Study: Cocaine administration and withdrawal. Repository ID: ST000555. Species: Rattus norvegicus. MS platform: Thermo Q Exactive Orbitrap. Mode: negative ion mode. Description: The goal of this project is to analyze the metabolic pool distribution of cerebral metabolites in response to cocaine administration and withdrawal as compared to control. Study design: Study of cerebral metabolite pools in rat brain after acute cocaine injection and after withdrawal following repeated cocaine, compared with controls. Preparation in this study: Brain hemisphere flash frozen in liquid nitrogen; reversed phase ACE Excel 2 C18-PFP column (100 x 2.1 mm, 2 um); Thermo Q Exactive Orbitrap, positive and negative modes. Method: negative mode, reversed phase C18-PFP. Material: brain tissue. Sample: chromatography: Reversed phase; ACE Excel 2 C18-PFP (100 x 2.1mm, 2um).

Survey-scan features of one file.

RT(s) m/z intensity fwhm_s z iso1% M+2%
308 627.5 5.7e3 4 - - -
308 679.3 3.2e4 3 1 51 -
308 290.2 2.4e4 2 - - -
308 784.7 1.7e4 4 1 36 -
308 701.2 1.7e4 2 - - -
308 479.3 1.3e4 5 - - -
308 228.7 1.2e4 2 - - -
308 430.3 1.0e4 7 - - -
308 754.3 8.0e3 3 - - -
308 305.1 7.1e3 8 - - -
308 938.6 7.1e3 3 - - -
308 646.9 5.9e3 3 - - -
309 448.4 3.0e4 2 - - -
309 951.0 1.2e4 4 - - -
309 762.5 8.2e3 2 - - -
309 777.2 8.1e3 2 1 37 -
309 304.2 8.0e3 3 - - -
309 408.3 6.7e3 6 - - -
309 721.9 6.7e3 2 - - -
309 450.4 6.7e3 4 - - -
309 515.4 6.5e3 6 - - -
309 855.4 6.3e3 2 - - -
309 267.2 3.3e4 2 - - -
309 457.4 3.1e4 2 - - -
309 475.2 2.2e4 4 - - -
309 402.1 2.2e4 2 - - -
309 320.3 1.0e4 4 - - -
309 741.5 1.0e4 5 - - -
309 976.5 9.2e3 4 - - -
309 574.5 6.3e3 2 - - -
309 851.3 5.7e3 3 - - -
310 496.4 1.4e4 3 - - -
310 883.2 1.3e4 2 - - -
310 860.2 1.2e4 4 - - -
310 506.3 1.0e4 2 - - -
310 581.1 9.3e3 4 1 49 -
310 981.5 9.2e3 4 - - -
310 336.2 9.1e3 2 - - -
310 963.7 9.1e3 3 - - -
310 628.2 8.0e3 3 1 35 -
310 962.0 7.8e3 3 - - -
310 651.4 7.6e3 3 - - -
310 786.2 7.6e3 5 - - -
310 466.3 7.5e3 3 - - -
310 514.1 7.1e3 3 - - -
310 433.3 6.5e3 3 - - -
310 460.4 6.4e3 5 - - -
310 579.1 6.1e3 6 - - -
310 470.5 3.4e4 1 1 42 -
310 495.9 2.8e4 3 - - -
310 381.4 2.1e4 2 - - -
310 385.2 2.1e4 3 - - -
310 799.3 2.0e4 3 1 39 -
310 462.4 1.6e4 1 - - -
310 526.8 1.3e4 2 - - -
310 802.8 1.2e4 3 - - -
310 613.3 1.2e4 6 - - -
310 414.3 9.9e3 6 - - -
310 748.9 9.8e3 4 - - -
310 603.1 9.7e3 3 - - -
310 788.2 9.5e3 4 - - -
310 203.2 8.6e3 3 - - -
310 930.8 8.1e3 3 - - -
310 483.2 7.9e3 9 - - -
310 541.0 7.7e3 4 - - -
310 827.8 7.5e3 4 - - -
310 507.3 6.9e3 6 - - -
310 630.6 6.7e3 3 - - -
310 722.5 6.7e3 2 - - -
310 801.3 6.2e3 7 - - -
310 671.5 5.8e3 4 - - -
310 434.3 5.8e3 7 - - -
310 292.2 2.3e4 4 - - -
310 512.5 1.9e4 3 - - -
310 810.9 1.0e4 5 - - -
310 901.7 9.9e3 2 - - -
310 175.2 8.5e3 2 - - -
310 765.9 8.2e3 3 - - -
310 924.2 7.4e3 12 - - -
310 686.6 6.7e3 5 - - -
310 920.6 6.6e3 3 - - -
310 760.1 6.5e3 2 - - -
310 612.6 5.8e3 2 - - -
311 705.2 2.2e4 2 1 39 -
311 766.7 2.1e4 2 - - -
311 966.8 1.8e4 2 - - -
311 263.2 1.7e4 2 - - -
311 727.2 1.4e4 2 - - -
311 264.2 1.2e4 3 - - -
311 890.6 1.2e4 3 - - -
311 810.2 1.0e4 3 - - -
311 759.3 7.7e3 2 - - -
311 736.6 7.0e3 4 - - -
311 566.4 6.8e3 5 - - -
311 905.2 6.6e3 2 - - -
311 761.7 6.4e3 5 - - -
311 743.5 6.3e3 3 - - -
311 551.4 6.1e3 3 - - -
311 417.2 1.8e4 3 1 44 -
311 235.2 1.5e4 6 - - -
